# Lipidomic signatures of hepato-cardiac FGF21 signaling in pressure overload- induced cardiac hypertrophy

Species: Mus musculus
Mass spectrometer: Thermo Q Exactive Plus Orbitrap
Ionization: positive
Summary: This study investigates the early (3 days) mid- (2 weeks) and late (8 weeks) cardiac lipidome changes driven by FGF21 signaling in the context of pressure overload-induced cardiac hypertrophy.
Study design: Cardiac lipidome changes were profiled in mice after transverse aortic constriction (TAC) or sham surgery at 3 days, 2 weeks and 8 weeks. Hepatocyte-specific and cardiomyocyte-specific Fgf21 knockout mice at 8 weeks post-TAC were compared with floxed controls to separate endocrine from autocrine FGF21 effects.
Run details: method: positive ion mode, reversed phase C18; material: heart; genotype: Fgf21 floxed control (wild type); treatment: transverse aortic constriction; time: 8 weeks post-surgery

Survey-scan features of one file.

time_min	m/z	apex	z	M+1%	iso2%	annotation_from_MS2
19.02	220.1812	8.6e6	-	-	-
19.02	262.2279	8.3e6	-	-	-
19.02	251.2231	8.3e6	1	17	13
19.02	219.1859	8.2e6	1	17	-	C14H23N2+
19.02	197.2015	8.0e6	-	-	-
19.02	267.2543	7.8e6	1	18	-
19.02	196.1448	7.8e6	-	-	-
19.02	213.1600	7.8e6	-	-	-
19.02	231.1494	7.8e6	-	-	-
19.02	210.1604	7.6e6	-	-	-	C11H20N3O+
19.02	240.2071	7.0e6	-	-	-
19.02	278.2229	6.9e6	-	-	-
19.02	197.1288	6.7e6	-	-	-
19.02	253.2024	6.6e6	-	-	-
19.02	266.2339	6.3e6	-	-	-
19.02	226.1916	6.1e6	-	-	-
19.02	293.2336	6.1e6	-	-	-
19.02	280.2132	5.8e6	-	-	-
19.02	166.1342	5.8e6	-	-	-
19.02	239.2231	5.6e6	-	-	-
19.02	208.1448	5.6e6	-	-	-	C11H18N3O+
19.02	184.1447	5.4e6	-	-	-	C9H18N3O+
19.02	198.1604	5.4e6	-	-	-
19.02	267.2180	5.3e6	-	-	-
19.02	224.1396	5.2e6	-	-	-
19.02	249.1712	5.1e6	-	-	-
19.02	295.2605	4.8e6	-	-	-
19.02	300.2071	4.8e6	-	-	-
19.02	265.2387	4.7e6	-	-	-
19.02	154.1341	4.6e6	-	-	-
19.02	236.1869	4.5e6	-	-	-
19.02	181.1702	4.4e6	-	-	-
19.02	263.1756	4.3e6	-	-	-
19.02	247.1919	4.2e6	-	-	-
19.02	287.2230	4.1e6	-	-	-
19.02	153.1025	3.9e6	-	-	-
19.02	263.1868	3.8e6	-	-	-
19.02	294.2290	3.7e6	-	-	-
19.02	168.1498	3.6e6	-	-	-	C9H18N3+
19.02	185.2015	3.6e6	-	-	-
19.02	152.1185	3.4e6	-	-	-
19.02	209.2015	3.4e6	-	-	-
19.02	157.1701	3.3e6	-	-	-
19.02	266.1976	3.3e6	-	-	-
19.02	238.2027	3.2e6	-	-	-
19.02	240.2178	3.2e6	-	-	-
19.02	212.1396	3.1e6	-	-	-
19.02	224.2123	3.0e6	-	-	-
19.02	221.2016	2.9e6	-	-	-
19.02	225.1711	2.9e6	-	-	-
19.02	307.2493	2.8e6	-	-	-
19.02	226.1552	2.7e6	-	-	-
19.02	209.1763	2.6e6	-	-	-
19.02	305.2337	2.6e6	-	-	-
19.02	292.2386	2.5e6	-	-	-
19.02	183.1132	2.5e6	-	-	-
19.02	289.2388	2.3e6	-	-	-
19.02	264.1708	2.3e6	-	-	-
19.02	207.1607	2.3e6	-	-	-
19.02	308.2446	2.1e6	-	-	-
19.02	293.2449	2.1e6	-	-	-
19.02	193.1451	2.0e6	-	-	-
19.02	197.1762	2.0e6	-	-	-
19.02	269.1973	1.9e6	-	-	-
19.02	235.1557	1.9e6	-	-	-
19.02	223.1554	1.8e6	-	-	-
19.02	224.1870	1.8e6	-	-	-
19.02	303.2544	1.8e6	-	-	-
19.02	316.2385	1.8e6	-	-	-
19.02	211.1556	1.7e6	-	-	-
19.02	283.2130	1.7e6	-	-	-
19.02	318.2290	1.7e6	-	-	-
19.02	297.2287	1.7e6	-	-	-
19.02	285.1922	1.6e6	-	-	-
19.02	180.1134	1.5e6	-	-	-
19.02	309.2762	1.4e6	-	-	-
19.02	236.2123	1.3e6	-	-	-
19.02	275.1868	1.3e6	-	-	-
19.05	264.2073	2.2e7	1	16	10
19.05	248.1760	1.1e7	1	13	-
19.05	214.1553	7.1e6	-	-	-
19.05	239.1867	5.2e6	-	-	-
19.05	200.1397	5.0e6	-	-	-	C9H18N3O2+
19.05	182.1292	4.5e6	-	-	-
19.05	168.1135	4.2e6	-	-	-
19.05	255.1817	2.9e6	-	-	-
19.05	276.2182	2.4e6	-	-	-
19.05	252.1819	2.2e6	-	-	-
19.05	281.2448	2.1e6	-	-	-
19.05	281.1973	2.0e6	-	-	-
19.05	222.1710	1.8e6	-	-	-
19.05	210.1685	1.7e6	-	-	-
19.05	236.1398	1.4e6	-	-	-
19.05	282.2289	1.3e6	-	-	-
19.05	251.1505	1.2e6	-	-	-
